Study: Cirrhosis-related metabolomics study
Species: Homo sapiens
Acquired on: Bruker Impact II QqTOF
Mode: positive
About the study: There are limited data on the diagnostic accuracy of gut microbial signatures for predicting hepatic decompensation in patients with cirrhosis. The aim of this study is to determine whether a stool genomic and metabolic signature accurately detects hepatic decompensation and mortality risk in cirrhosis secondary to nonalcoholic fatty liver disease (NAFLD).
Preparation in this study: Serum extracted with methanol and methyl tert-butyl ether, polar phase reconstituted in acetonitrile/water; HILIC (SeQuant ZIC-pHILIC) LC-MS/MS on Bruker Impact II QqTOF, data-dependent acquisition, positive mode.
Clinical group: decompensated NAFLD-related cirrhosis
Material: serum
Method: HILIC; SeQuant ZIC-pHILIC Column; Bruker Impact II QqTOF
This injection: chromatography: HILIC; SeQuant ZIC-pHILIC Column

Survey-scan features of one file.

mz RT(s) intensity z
199.104 166 1.5e3 -
739.533 166 1.4e3 -
877.577 166 1.3e3 -
614.544 166 1.1e3 -
298.195 166 1.0e3 -
854.104 166 8.7e2 -
281.167 169 2.2e3 -
125.065 169 2.2e3 -
81.074 169 2.1e3 -
135.107 169 1.9e3 -
724.517 169 1.6e3 -
683.891 169 1.5e3 -
113.064 169 1.0e3 -
684.089 169 9.3e2 -
97.069 172 2.0e3 -
217.113 172 1.3e3 -
167.112 172 1.1e3 -
744.934 172 1.0e3 -
230.182 175 1.3e3 -
167.076 175 1.3e3 -
778.049 175 9.2e2 -
177.118 178 2.5e3 -
185.123 178 1.7e3 -
835.602 178 1.3e3 -
731.121 178 1.2e3 -
733.924 178 1.1e3 -
781.312 178 1.1e3 -
317.275 178 1.0e3 -
692.896 178 9.4e2 -
865.363 178 9.2e2 -
692.692 178 8.7e2 -
109.069 181 2.0e3 -
127.080 181 2.0e3 -
111.048 181 1.6e3 -
132.085 181 1.5e3 -
294.199 181 1.3e3 -
716.316 181 1.1e3 -
749.026 181 1.0e3 -
843.347 181 8.7e2 -
814.080 181 8.4e2 -
